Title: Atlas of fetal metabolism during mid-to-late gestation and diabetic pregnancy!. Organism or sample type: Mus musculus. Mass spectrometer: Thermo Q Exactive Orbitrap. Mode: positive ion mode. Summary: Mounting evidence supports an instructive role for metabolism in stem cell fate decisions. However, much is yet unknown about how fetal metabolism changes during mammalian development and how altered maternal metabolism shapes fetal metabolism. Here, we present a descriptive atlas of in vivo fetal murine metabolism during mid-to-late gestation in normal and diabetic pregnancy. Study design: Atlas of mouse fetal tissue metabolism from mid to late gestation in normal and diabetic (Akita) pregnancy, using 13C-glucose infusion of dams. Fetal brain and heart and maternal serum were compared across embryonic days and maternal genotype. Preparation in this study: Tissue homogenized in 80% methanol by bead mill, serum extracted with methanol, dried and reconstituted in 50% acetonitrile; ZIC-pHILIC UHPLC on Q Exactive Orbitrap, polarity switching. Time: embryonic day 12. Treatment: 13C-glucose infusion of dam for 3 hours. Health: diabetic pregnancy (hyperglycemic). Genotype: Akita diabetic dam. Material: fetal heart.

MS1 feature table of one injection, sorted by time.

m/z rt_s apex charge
318.1288 458 8.7e4 -
155.0422 458 8.5e4 -
152.0728 458 7.6e4 -
168.0321 458 6.4e4 -
323.1442 458 5.9e4 -
403.1131 458 5.6e4 -
167.0335 458 5.5e4 -
296.1158 458 5.4e4 -
276.0836 458 4.3e4 -
112.0506 458 3.1e4 -
148.0390 461 1.3e5 -
330.0720 461 1.1e5 -
219.0970 461 9.4e4 -
220.0809 461 8.9e4 -
519.1773 461 7.1e4 -
156.0550 461 5.2e4 -
273.0740 461 4.7e4 -
440.1630 461 4.3e4 -
301.1327 461 4.2e4 -
272.1708 461 2.9e4 -
293.0910 464 2.1e5 -
270.0635 464 1.2e5 1
266.1227 464 1.0e5 -
265.0230 464 8.0e4 -
315.1425 464 7.2e4 -
301.1418 464 6.3e4 -
313.1747 464 4.4e4 -
104.0585 464 4.4e4 -
316.0758 464 4.1e4 -
393.1161 464 3.6e4 -
435.1267 467 2.3e5 -
98.9834 467 1.6e5 -
436.1298 467 1.4e5 -
361.1817 467 1.1e5 -
310.0555 467 1.1e5 -
437.1335 467 9.1e4 -
305.1003 467 7.8e4 -
296.0897 467 7.2e4 -
104.0828 467 7.1e4 -
438.1362 467 5.9e4 -
503.1293 467 5.9e4 -
146.1172 467 5.4e4 -
87.0637 467 5.2e4 -
71.0720 467 3.5e4 -
164.0668 467 3.4e4 -
359.1471 470 2.1e5 -
629.2508 470 1.6e5 -
360.1492 470 1.6e5 1
493.1214 470 1.6e5 -
441.1469 470 1.3e5 -
107.0808 470 1.1e5 -
474.1495 470 8.4e4 -
499.1415 470 7.9e4 -
184.0320 470 6.9e4 -
148.0357 470 6.7e4 -
112.0870 470 6.6e4 -
657.2718 470 6.3e4 -
149.0432 470 5.9e4 -
238.0445 470 5.4e4 -
109.0601 470 5.2e4 -
149.0151 470 4.2e4 -
80.9730 470 3.8e4 -
74.0606 470 3.5e4 -
74.0969 470 2.7e4 -
184.0105 473 2.1e5 -
148.0119 473 1.7e5 -
148.1070 473 1.2e5 -
103.0585 473 5.6e4 -
326.2371 473 4.4e4 -
150.0462 473 4.1e4 -
102.0552 476 2.2e5 -
98.9838 476 2.0e5 -
799.2406 476 1.8e5 1
367.2160 476 1.7e5 -
367.0654 476 1.6e5 -
202.0701 476 1.3e5 -
152.0470 476 1.3e5 -
654.2042 476 9.8e4 -
366.9512 476 9.8e4 -
320.2172 476 9.1e4 -
136.0500 476 7.3e4 -
339.1069 476 7.2e4 -
729.2345 476 7.1e4 -
421.1104 476 6.2e4 -
377.1496 476 5.9e4 -
71.0728 476 5.6e4 -
104.0619 476 5.5e4 -
321.2206 476 4.4e4 -
104.1065 476 4.1e4 -
169.1219 476 4.0e4 -
148.0541 479 1.8e5 -
550.2041 479 1.6e5 -
149.0573 479 1.3e5 -
86.0961 479 1.2e5 -
148.1090 479 1.0e5 -
204.1227 479 7.8e4 -
494.1251 479 6.7e4 -
91.7837 479 6.1e4 -
422.2036 479 6.0e4 -
117.0659 479 5.8e4 -
195.1222 479 5.8e4 -
513.1379 479 4.2e4 -
155.1063 479 4.1e4 -
90.0917 479 4.1e4 -
149.1113 479 3.2e4 -
578.2254 482 1.8e5 -
339.1416 482 1.7e5 -
297.5875 482 1.2e5 -
203.1137 482 8.6e4 -
148.0650 482 7.7e4 -
318.0469 482 7.1e4 -
325.1189 482 6.5e4 -
77.0431 482 5.6e4 -
222.0286 485 1.5e5 -
359.1677 485 1.3e5 -
137.0545 485 1.2e5 -
336.1393 485 8.9e4 -
78.0465 485 3.6e4 -
428.1778 488 1.7e5 -
144.0653 488 1.2e5 -
351.1089 488 1.2e5 -
381.1023 488 1.1e5 -
163.0791 488 1.0e5 -
582.2092 488 9.0e4 1
164.0734 488 6.5e4 -
384.1140 488 6.4e4 -
417.1417 488 5.6e4 -
423.1819 488 4.9e4 -
156.0972 488 4.4e4 -
263.0490 488 4.4e4 -
373.1628 488 3.6e4 -
134.0611 488 3.3e4 -
387.1901 488 3.3e4 -
246.0789 491 9.6e4 -
88.0397 491 8.9e4 -
402.1533 491 8.6e4 1
198.0843 491 6.6e4 -
339.0921 491 5.9e4 -
250.0924 491 4.9e4 -
154.0440 491 4.6e4 -
298.0960 491 4.4e4 -
246.1556 491 4.4e4 -
610.2307 491 4.3e4 -
156.0243 491 4.0e4 -
329.1480 491 3.7e4 -
190.0254 491 3.6e4 -
156.1279 491 3.0e4 -
284.2939 491 2.5e4 -
192.1590 494 1.2e5 -
198.0367 494 1.1e5 -
116.0343 494 7.1e4 -
378.0685 494 6.2e4 -
330.0718 494 5.3e4 -
156.0565 494 4.2e4 -
456.1997 494 4.0e4 -
132.1018 494 3.9e4 -
271.1031 494 3.7e4 -
404.1602 494 3.6e4 -
134.0276 494 2.9e4 -
134.0033 494 2.5e4 -
191.1104 494 1.9e4 -
320.1354 494 1.8e4 -
117.0741 494 1.5e4 -
168.0288 498 2.3e5 -
560.0775 498 1.5e5 1
511.0951 498 1.2e5 -
245.0604 498 9.7e4 -
195.0027 498 8.4e4 -
157.0737 498 6.3e4 -
324.1490 498 4.7e4 -
156.0704 498 4.2e4 -
112.0507 498 3.8e4 -
255.0084 498 3.2e4 -
187.0185 498 3.2e4 -
302.0626 498 3.0e4 -
308.0635 498 2.7e4 -
229.1541 498 1.7e4 -
345.1313 498 1.7e4 -
431.0715 501 1.3e5 1
365.1045 501 1.0e5 -
312.1191 501 9.8e4 -
282.1176 501 8.4e4 -
212.0743 501 5.7e4 -
212.1175 501 5.6e4 -
313.1227 501 5.5e4 -
176.0307 501 5.4e4 -
260.0871 501 5.3e4 -
306.0746 501 5.3e4 -
156.0697 501 3.5e4 -
134.0809 501 3.5e4 -
356.0861 501 3.5e4 -
190.0470 501 3.5e4 -
306.0576 501 3.3e4 -
188.0548 501 3.0e4 -
89.0714 501 1.5e4 -
160.1080 501 1.2e4 -
212.0624 504 2.0e5 1
205.0816 504 1.5e5 1
311.1157 504 1.3e5 -
212.1036 504 1.2e5 -
316.1326 504 1.1e5 1
144.9819 504 9.3e4 -
195.0875 504 4.7e4 -
172.0716 504 4.4e4 -
212.1112 504 3.7e4 -
292.1019 504 3.0e4 -
417.0901 504 3.0e4 -
476.1608 504 2.8e4 -
157.0968 504 2.3e4 -
340.0288 504 2.2e4 -
210.0605 504 2.2e4 -
445.1119 504 2.0e4 -
193.0808 504 2.0e4 -
194.0281 504 1.9e4 -
168.0687 504 1.8e4 -
395.1080 507 2.0e5 -
215.0938 507 8.0e4 -
212.0535 507 6.2e4 -
300.0375 507 5.9e4 -
212.1083 507 4.9e4 -
252.1437 507 4.0e4 -
442.1842 507 3.9e4 -
256.0938 507 3.2e4 -
384.0556 507 3.0e4 -
297.2893 507 2.8e4 -
281.2661 507 2.7e4 -
282.0272 507 2.4e4 -
563.5495 507 2.2e4 -
193.1331 507 2.1e4 -
169.0323 507 2.1e4 -
470.1426 507 2.1e4 -
114.0551 507 1.7e4 -
614.1792 507 1.2e4 -
234.0244 510 2.2e5 -
325.0422 510 1.6e5 1
819.1227 510 1.5e5 1
191.0659 510 1.2e5 -
445.0596 510 8.7e4 -
216.0140 510 7.8e4 -
634.1130 510 6.0e4 -
213.0398 510 5.7e4 -
290.0195 510 5.0e4 -
260.0525 510 4.9e4 -
317.0641 510 4.8e4 -
313.1747 510 4.2e4 -
342.0686 510 4.2e4 -
841.1036 510 4.0e4 -
343.1224 510 3.2e4 -
250.0559 510 3.2e4 -
347.0241 510 1.9e4 -
146.0268 510 1.8e4 -
204.0863 514 2.2e5 1
212.0118 514 1.4e5 -
212.1053 514 1.2e5 -
195.0423 514 1.2e5 -
630.0696 514 1.1e5 1
615.1528 514 1.1e5 -
212.0777 514 7.5e4 -
614.1075 514 7.3e4 1
383.2165 514 4.8e4 -
613.1038 514 4.4e4 -
212.0328 514 4.3e4 -
628.1234 514 4.0e4 -
631.1342 514 3.9e4 -
211.9606 514 3.7e4 -
422.0348 514 3.2e4 -
138.0548 514 3.2e4 -
315.1056 514 3.2e4 -
212.0662 514 2.8e4 -
450.1264 514 2.8e4 -
268.0656 514 2.5e4 -
310.0860 514 2.2e4 -
652.0508 514 1.7e4 -
630.1301 514 1.6e4 -
212.0864 517 2.0e5 -
212.1281 517 1.9e5 1
214.0983 517 1.7e5 -
235.0919 517 1.1e5 -
256.1648 517 1.1e5 1
561.1960 517 1.0e5 1
212.0707 517 7.0e4 -
212.1146 517 6.7e4 -
382.1332 517 6.1e4 -
567.2159 517 5.3e4 -
184.0534 517 5.2e4 -
564.0963 517 3.8e4 -
171.0049 517 3.1e4 -
262.0682 517 2.7e4 -
519.1774 517 2.5e4 -
611.2311 517 2.4e4 -
450.0174 517 1.8e4 -
166.0861 517 1.7e4 -
290.0474 517 1.6e4 -
272.0871 517 1.6e4 -
224.1278 517 1.5e4 -
206.1021 517 1.1e4 -
118.1003 517 1.1e4 -
210.1067 517 1.0e4 -
310.0954 517 9.3e3 -
212.1752 520 1.0e5 -
749.1063 520 8.6e4 1
262.1026 520 6.9e4 1
494.0800 520 6.9e4 -
375.0430 520 6.9e4 -
122.0812 520 6.9e4 -
241.0486 520 2.9e4 -
771.0889 520 2.9e4 -
175.0823 520 2.6e4 -
319.1323 520 2.6e4 -
380.1905 520 2.5e4 -
323.1803 520 2.3e4 -
564.2056 520 2.3e4 -
143.0813 520 1.9e4 -
296.0971 520 1.5e4 -
422.2229 520 1.4e4 -
569.0541 523 5.2e4 -
422.1230 523 4.6e4 -
890.1252 523 4.3e4 -
212.1795 523 4.1e4 -
141.9823 523 3.6e4 -
142.0712 523 2.7e4 -
541.1624 523 1.8e4 -
218.1382 523 1.1e4 -
325.0916 526 1.6e5 -
565.0823 526 1.5e5 1
706.1012 526 5.4e4 -
156.0540 526 5.2e4 -
221.0764 526 4.7e4 -
184.1025 526 4.2e4 -
319.1602 526 4.1e4 -
710.0734 526 2.6e4 -
234.1446 526 2.3e4 -
143.0233 526 2.2e4 -
261.1547 526 2.1e4 -
312.1308 526 1.9e4 -
635.1506 526 1.8e4 -
245.0892 526 1.8e4 -
289.1611 526 1.7e4 -
276.1548 529 2.0e5 1
446.0456 529 1.5e5 -
268.1020 529 8.6e4 -
327.0080 529 8.1e4 -
587.0663 529 7.7e4 -
142.0445 529 5.0e4 -
220.0031 529 5.0e4 -
494.1319 529 4.5e4 -
141.9806 529 4.4e4 -
204.1341 529 3.9e4 -
490.0722 529 3.7e4 -
343.0113 529 3.4e4 -
468.0280 529 3.2e4 -
262.0257 529 3.1e4 -
466.0197 529 3.1e4 -
142.0310 529 2.4e4 -
246.0485 529 2.2e4 -
462.0094 529 2.1e4 -
290.1449 529 2.1e4 -
137.0456 529 2.0e4 -
220.9991 529 1.9e4 -
231.0262 529 1.7e4 -
362.0180 529 1.6e4 -
120.9661 529 1.4e4 -
347.0734 529 1.4e4 -
488.0010 529 1.3e4 -
321.0008 529 1.3e4 -
158.1649 529 1.2e4 -
156.0851 529 1.1e4 -
250.0503 533 1.7e5 -
146.1649 533 1.5e5 1
217.1542 533 1.3e5 1
349.0534 533 1.1e5 1
232.1399 533 9.0e4 -
205.0346 533 8.6e4 -
185.9900 533 7.6e4 -
375.0951 533 4.9e4 -
136.0967 533 4.3e4 -
142.0086 533 3.8e4 -
180.0867 533 3.2e4 -
179.9820 533 2.7e4 -
516.1144 533 2.3e4 -
445.1640 533 2.0e4 -
205.0221 533 2.0e4 -
293.0834 533 1.9e4 -
364.9932 533 1.8e4 -
233.1492 533 1.7e4 -
338.3409 533 1.7e4 -
248.0871 533 1.7e4 -
209.0686 533 1.6e4 -
207.9720 533 1.2e4 -
111.0748 533 1.2e4 -
333.1680 533 1.1e4 -
384.2199 533 9.8e3 -
212.3419 533 9.8e3 -
335.0728 536 7.7e4 -
161.1282 536 6.9e4 -
380.1264 536 3.4e4 -
338.0754 536 3.2e4 -
262.1386 536 3.1e4 -
183.1490 536 2.9e4 -
465.0768 536 2.3e4 -
